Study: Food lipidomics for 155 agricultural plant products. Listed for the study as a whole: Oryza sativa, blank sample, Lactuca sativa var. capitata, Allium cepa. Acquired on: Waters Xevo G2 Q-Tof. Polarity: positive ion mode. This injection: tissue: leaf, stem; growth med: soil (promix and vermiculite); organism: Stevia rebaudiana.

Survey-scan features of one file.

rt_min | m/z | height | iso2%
12.27 | 893.542 | 3.4e2 | -
12.27 | 149.015 | 3.2e2 | -
12.29 | 183.151 | 4.0e2 | -
12.29 | 1205.342 | 3.5e2 | -
12.29 | 697.477 | 3.5e2 | -
12.29 | 871.570 | 7.9e2 | -
12.30 | 169.132 | 7.4e2 | -
12.30 | 392.284 | 4.1e2 | -
12.30 | 129.103 | 5.9e2 | -
12.30 | 338.344 | 3.3e2 | -
12.30 | 125.107 | 3.6e2 | -
12.30 | 139.120 | 3.2e2 | -
12.30 | 171.149 | 3.2e2 | -
12.32 | 692.521 | 3.6e2 | -
12.32 | 536.425 | 5.6e2 | -
12.32 | 673.489 | 3.9e2 | -
12.32 | 871.599 | 3.6e2 | -
12.33 | 893.529 | 4.4e2 | -
12.33 | 169.130 | 6.1e2 | -
12.35 | 450.347 | 6.0e2 | -
12.35 | 118.086 | 3.5e2 | -
12.36 | 871.556 | 5.4e2 | -
12.36 | 713.492 | 4.8e2 | -
12.36 | 715.499 | 3.4e2 | -
12.36 | 575.499 | 4.2e2 | -
12.37 | 149.930 | 1.1e3 | -
12.37 | 712.486 | 6.9e2 | -
12.37 | 241.204 | 4.1e2 | -
12.37 | 536.427 | 4.0e2 | -
12.37 | 391.282 | 1.6e3 | -
12.37 | 871.579 | 5.2e2 | -
12.38 | 427.370 | 5.2e2 | -
12.38 | 716.520 | 5.1e2 | -
12.38 | 190.952 | 6.0e2 | -
12.39 | 673.485 | 3.8e2 | -
12.39 | 155.112 | 3.8e2 | -
12.39 | 409.380 | 7.6e2 | -
12.39 | 241.196 | 4.0e2 | -
12.40 | 715.518 | 4.6e2 | -
12.40 | 151.124 | 4.1e2 | -
12.41 | 688.484 | 7.5e2 | -
12.42 | 691.508 | 4.6e2 | -
12.42 | 171.145 | 4.1e2 | -
12.42 | 125.104 | 3.6e2 | -
12.42 | 872.546 | 3.5e2 | -
12.42 | 719.466 | 3.3e2 | -
12.42 | 111.089 | 7.3e2 | -
12.42 | 872.597 | 3.7e2 | -
12.42 | 575.500 | 3.4e2 | -
12.43 | 170.129 | 9.8e2 | -
12.43 | 171.153 | 5.0e2 | -
12.43 | 715.490 | 4.4e2 | -
12.43 | 118.088 | 4.8e2 | -
12.44 | 149.022 | 9.5e2 | -
12.44 | 139.123 | 4.1e2 | -
12.45 | 691.514 | 4.2e2 | -
12.45 | 118.083 | 3.5e2 | -
12.46 | 714.505 | 1.1e3 | -
12.46 | 698.480 | 3.1e2 | -
12.46 | 713.487 | 4.6e2 | -
12.46 | 695.481 | 3.7e2 | -
12.47 | 697.472 | 3.4e2 | -
12.47 | 392.287 | 5.3e2 | -
12.47 | 894.551 | 3.4e2 | -
12.48 | 712.486 | 8.6e2 | -
12.48 | 129.102 | 5.2e2 | -
12.48 | 872.582 | 6.3e2 | -
12.49 | 717.444 | 3.9e2 | -
12.49 | 599.504 | 3.9e2 | -
12.50 | 147.930 | 1.1e3 | -
12.51 | 714.494 | 8.3e2 | -
12.51 | 716.518 | 3.8e2 | -
12.51 | 171.148 | 3.8e2 | -
12.51 | 695.460 | 5.6e2 | -
12.51 | 697.462 | 3.4e2 | -
12.51 | 893.580 | 3.2e2 | -
12.52 | 167.035 | 4.1e2 | -
12.52 | 872.595 | 3.7e2 | -
12.52 | 710.443 | 3.5e2 | -
12.52 | 717.454 | 5.1e2 | -
12.52 | 183.152 | 4.3e2 | -
12.52 | 392.285 | 4.1e2 | -
12.52 | 129.106 | 3.9e2 | -
12.52 | 715.518 | 3.7e2 | -
12.52 | 965.794 | 3.6e2 | -
12.53 | 713.495 | 4.6e2 | -
12.53 | 128.105 | 3.2e2 | -
12.54 | 170.128 | 1.3e3 | -
12.55 | 688.489 | 4.9e2 | -
12.55 | 691.521 | 4.1e2 | -
12.55 | 129.101 | 4.9e2 | -
12.55 | 338.349 | 4.6e2 | -
12.55 | 872.589 | 4.0e2 | -
12.55 | 171.153 | 3.4e2 | -
12.55 | 190.952 | 4.5e2 | -
12.55 | 536.430 | 3.5e2 | -
12.56 | 893.525 | 3.8e2 | -
12.57 | 691.510 | 6.4e2 | -
12.58 | 139.119 | 3.4e2 | -
12.58 | 575.495 | 3.1e2 | -
12.58 | 188.957 | 8.6e2 | -
12.58 | 712.479 | 7.3e2 | -
12.58 | 198.156 | 3.8e2 | -
12.58 | 128.110 | 3.3e2 | -
12.59 | 391.279 | 1.3e3 | -
12.59 | 695.456 | 5.7e2 | -
12.60 | 111.093 | 4.7e2 | -
12.60 | 710.447 | 3.2e2 | -
12.60 | 872.577 | 3.5e2 | -
12.60 | 716.521 | 3.4e2 | -
12.60 | 719.477 | 3.5e2 | -
12.61 | 691.525 | 4.0e2 | -
12.61 | 190.963 | 3.7e2 | -
12.63 | 575.504 | 6.9e2 | -
12.63 | 692.519 | 4.7e2 | -
12.63 | 713.493 | 4.7e2 | -
12.63 | 697.491 | 3.8e2 | -
12.63 | 688.478 | 5.0e2 | -
12.63 | 128.104 | 4.6e2 | -
12.63 | 241.198 | 3.6e2 | -
12.64 | 691.495 | 4.4e2 | -
12.64 | 279.153 | 4.7e2 | -
12.64 | 183.148 | 3.4e2 | -
12.65 | 171.136 | 4.2e2 | -
12.65 | 157.137 | 4.2e2 | -
12.65 | 171.148 | 3.9e2 | -
12.65 | 391.284 | 9.9e2 | -
12.65 | 695.452 | 7.5e2 | -
12.66 | 716.510 | 5.9e2 | -
12.66 | 673.461 | 3.2e2 | -
12.66 | 155.116 | 3.2e2 | -
12.66 | 111.090 | 8.2e2 | -
12.66 | 688.505 | 4.3e2 | -
12.66 | 147.930 | 1.1e3 | -
12.66 | 188.958 | 7.3e2 | -
12.67 | 712.489 | 9.4e2 | -
12.67 | 688.489 | 8.9e2 | -
12.67 | 717.515 | 3.4e2 | -
12.67 | 893.546 | 3.4e2 | -
12.69 | 713.488 | 6.4e2 | -
12.69 | 697.477 | 5.4e2 | -
12.69 | 171.152 | 4.6e2 | -
12.69 | 139.121 | 4.6e2 | -
12.69 | 575.495 | 3.8e2 | -
12.69 | 717.446 | 4.7e2 | 66
12.71 | 714.506 | 1.7e3 | 29
12.71 | 695.461 | 9.9e2 | -
12.71 | 158.154 | 3.2e2 | -
12.72 | 139.118 | 3.3e2 | -
12.72 | 713.500 | 7.4e2 | -
12.72 | 118.086 | 5.7e2 | -
12.72 | 114.085 | 3.5e2 | -
12.72 | 149.926 | 1.0e3 | -
12.72 | 279.165 | 3.1e2 | -
12.73 | 575.497 | 5.8e2 | -
12.74 | 688.495 | 8.4e2 | -
12.74 | 765.492 | 3.2e2 | -
12.74 | 673.494 | 3.2e2 | -
12.74 | 689.486 | 3.2e2 | -
12.74 | 719.458 | 6.3e2 | -
12.74 | 697.492 | 4.0e2 | -
12.74 | 131.105 | 3.7e2 | -
12.75 | 575.505 | 6.3e2 | -
12.75 | 673.469 | 5.8e2 | -
12.75 | 712.490 | 1.4e3 | -
12.75 | 713.483 | 6.9e2 | -
12.75 | 696.473 | 6.0e2 | -
12.75 | 118.089 | 4.2e2 | -
12.75 | 710.483 | 4.1e2 | -
12.76 | 169.130 | 3.9e2 | -
12.76 | 688.484 | 6.9e2 | -
12.77 | 719.449 | 3.4e2 | -
12.77 | 715.492 | 9.4e2 | -
12.77 | 713.499 | 7.0e2 | -
12.77 | 118.083 | 6.1e2 | -
12.77 | 697.478 | 4.7e2 | -
12.78 | 149.930 | 8.8e2 | -
12.78 | 149.024 | 3.5e2 | -
12.79 | 697.463 | 6.0e2 | -
12.79 | 575.491 | 3.7e2 | -
12.80 | 190.956 | 1.0e3 | -
12.80 | 696.455 | 4.9e2 | -
12.80 | 169.128 | 3.6e2 | -
12.80 | 597.487 | 3.5e2 | -
12.81 | 130.051 | 3.7e2 | -
12.81 | 171.154 | 4.1e2 | -
12.81 | 715.501 | 7.3e2 | -
12.82 | 688.486 | 7.6e2 | -
12.84 | 691.510 | 8.4e2 | -
12.84 | 129.101 | 4.6e2 | -
12.84 | 147.931 | 8.8e2 | -
12.84 | 188.955 | 6.7e2 | -
12.84 | 713.486 | 5.1e2 | -
12.84 | 391.283 | 4.0e2 | -
12.84 | 129.104 | 3.4e2 | -
12.85 | 716.523 | 6.9e2 | -
12.85 | 169.132 | 3.3e2 | -
12.85 | 714.506 | 1.3e3 | -
12.86 | 673.486 | 3.6e2 | -
12.86 | 190.958 | 9.7e2 | -
12.88 | 714.502 | 1.2e3 | -
12.88 | 149.931 | 9.5e2 | -
12.88 | 149.022 | 4.6e2 | -
12.89 | 691.519 | 5.7e2 | -
12.90 | 671.465 | 5.4e2 | -
12.90 | 716.510 | 4.9e2 | -
12.91 | 129.096 | 4.5e2 | -
12.91 | 1276.064 | 5.8e2 | -
12.91 | 186.037 | 3.4e2 | -
12.92 | 200.061 | 4.5e2 | -
12.92 | 118.086 | 4.2e2 | -
12.93 | 207.150 | 4.4e2 | -
12.94 | 691.492 | 5.5e2 | -
12.94 | 712.506 | 4.1e2 | -
12.94 | 144.983 | 4.4e2 | -
12.95 | 111.090 | 4.1e2 | -
12.95 | 155.120 | 3.3e2 | -
12.96 | 712.473 | 4.5e2 | -
12.96 | 159.032 | 3.8e2 | -
12.96 | 1275.705 | 3.4e2 | -
12.96 | 186.046 | 5.4e2 | -
12.97 | 1276.368 | 3.5e2 | -
12.98 | 714.487 | 5.7e2 | -
12.98 | 712.485 | 4.4e2 | -
12.98 | 190.960 | 5.3e2 | -
12.98 | 1276.390 | 3.3e2 | -
12.99 | 690.511 | 6.6e2 | -
12.99 | 111.094 | 3.9e2 | -
12.99 | 1275.719 | 7.1e2 | -
13.00 | 147.932 | 6.7e2 | -
13.00 | 205.073 | 3.2e2 | -
13.00 | 200.055 | 6.2e2 | -
13.00 | 1276.694 | 6.0e2 | -
13.01 | 1276.417 | 3.9e2 | -
13.02 | 1275.375 | 4.6e2 | -
13.02 | 190.957 | 6.9e2 | -
13.02 | 1276.344 | 3.3e2 | -
13.04 | 712.506 | 4.7e2 | -
13.05 | 1276.043 | 5.7e2 | -
13.05 | 111.091 | 5.1e2 | -
13.06 | 170.126 | 4.1e2 | -
13.08 | 170.130 | 6.4e2 | -
13.09 | 118.086 | 7.6e2 | -
13.10 | 186.042 | 4.3e2 | -
13.11 | 714.510 | 4.1e2 | -
13.12 | 186.047 | 3.6e2 | -
13.14 | 170.127 | 5.0e2 | -
13.15 | 171.150 | 3.5e2 | -
13.16 | 188.958 | 8.9e2 | -
13.16 | 186.043 | 3.3e2 | -
13.16 | 200.057 | 4.2e2 | -
13.17 | 690.510 | 4.5e2 | -
13.17 | 1276.070 | 3.6e2 | -
13.18 | 149.930 | 9.6e2 | -
13.18 | 190.956 | 1.1e3 | -
13.19 | 170.129 | 4.8e2 | -
13.20 | 118.087 | 5.7e2 | -
13.21 | 1275.701 | 3.7e2 | -
13.23 | 118.077 | 4.7e2 | -
13.24 | 190.956 | 6.2e2 | -
13.24 | 170.126 | 5.2e2 | -
13.26 | 196.999 | 3.7e2 | -
13.26 | 714.499 | 3.1e2 | -
13.29 | 188.956 | 5.1e2 | -
13.30 | 690.499 | 3.2e2 | -
13.31 | 145.983 | 3.8e2 | -
13.32 | 105.954 | 6.3e2 | -
13.32 | 170.128 | 4.3e2 | -
13.33 | 118.085 | 4.6e2 | -
13.33 | 146.981 | 1.8e3 | -
13.33 | 105.954 | 4.2e2 | -
13.33 | 197.001 | 3.4e2 | -
13.36 | 125.106 | 3.6e2 | -
13.36 | 103.957 | 7.4e2 | -
13.37 | 190.958 | 8.6e2 | -
13.37 | 188.959 | 6.9e2 | -
13.40 | 129.102 | 3.9e2 | -
13.42 | 188.960 | 8.4e2 | -
13.42 | 170.130 | 5.7e2 | -
13.43 | 196.999 | 3.4e2 | -
13.45 | 105.952 | 3.8e2 | -
13.48 | 190.965 | 4.5e2 | -
13.49 | 129.100 | 4.7e2 | -
13.51 | 118.089 | 3.5e2 | -
13.52 | 105.953 | 4.8e2 | -
13.53 | 118.085 | 5.9e2 | -
13.54 | 147.938 | 4.5e2 | -
13.55 | 171.150 | 3.4e2 | -
13.56 | 146.977 | 1.3e3 | -
13.56 | 190.955 | 4.6e2 | -
13.57 | 103.959 | 3.3e2 | -
13.58 | 149.932 | 9.4e2 | -
13.58 | 170.131 | 3.8e2 | -
13.59 | 170.128 | 5.5e2 | -
13.60 | 190.959 | 7.5e2 | -
13.61 | 182.983 | 4.0e2 | -
13.62 | 146.980 | 1.3e3 | -
13.65 | 171.142 | 3.9e2 | -
13.66 | 118.084 | 3.5e2 | -
13.67 | 190.955 | 7.0e2 | -
13.69 | 171.143 | 3.3e2 | -
13.70 | 149.929 | 6.9e2 | -
13.72 | 171.148 | 3.4e2 | -
13.72 | 155.976 | 3.2e2 | -
13.73 | 170.127 | 4.1e2 | -
13.74 | 207.159 | 3.7e2 | -
13.76 | 129.102 | 3.8e2 | -
13.76 | 197.002 | 3.5e2 | -
13.77 | 147.931 | 8.8e2 | -
13.79 | 146.975 | 9.9e2 | -
13.80 | 188.951 | 4.8e2 | -
13.82 | 190.957 | 8.8e2 | -
13.85 | 170.129 | 4.7e2 | -
13.87 | 149.931 | 8.0e2 | -
13.88 | 188.961 | 5.3e2 | -
13.90 | 149.927 | 7.0e2 | -
13.92 | 149.934 | 5.5e2 | -
13.92 | 190.958 | 7.3e2 | -
13.93 | 190.961 | 3.9e2 | -
13.95 | 103.956 | 4.0e2 | -
13.96 | 197.002 | 3.6e2 | -
13.98 | 147.929 | 7.2e2 | -
13.99 | 129.105 | 4.2e2 | -
13.99 | 188.958 | 6.2e2 | -
13.99 | 197.006 | 3.5e2 | -
14.00 | 171.150 | 3.8e2 | -
14.03 | 200.060 | 3.2e2 | -
14.03 | 149.933 | 8.5e2 | -
14.05 | 103.956 | 3.4e2 | -
14.05 | 149.924 | 3.7e2 | -
14.06 | 190.957 | 8.7e2 | -
14.07 | 118.082 | 4.6e2 | -
14.07 | 188.959 | 5.4e2 | -
14.09 | 118.089 | 3.4e2 | -
14.09 | 147.933 | 9.7e2 | -
14.10 | 170.128 | 5.8e2 | -
14.10 | 188.965 | 3.6e2 | -
14.17 | 149.933 | 4.5e2 | -
14.22 | 118.087 | 4.8e2 | -
14.23 | 190.961 | 5.1e2 | -
14.23 | 712.488 | 3.2e2 | -
14.24 | 149.931 | 8.7e2 | -
14.24 | 103.956 | 4.2e2 | -
14.25 | 170.128 | 7.0e2 | -
14.25 | 171.147 | 4.4e2 | -
14.26 | 188.956 | 5.3e2 | -
14.26 | 190.952 | 4.0e2 | -
14.26 | 188.962 | 6.8e2 | -
14.27 | 149.935 | 4.9e2 | -
14.28 | 139.047 | 3.3e2 | -
14.29 | 170.123 | 4.7e2 | -
14.32 | 118.090 | 3.6e2 | -
14.33 | 171.150 | 3.8e2 | -
14.34 | 170.130 | 4.9e2 | -
14.35 | 118.086 | 5.4e2 | -
14.36 | 197.000 | 3.6e2 | -
14.36 | 188.949 | 5.1e2 | -
14.38 | 190.955 | 7.6e2 | -
14.39 | 129.102 | 3.2e2 | -
14.41 | 188.959 | 7.2e2 | -
14.43 | 149.020 | 4.0e2 | -
14.44 | 207.162 | 4.5e2 | -
14.49 | 171.150 | 8.2e2 | -
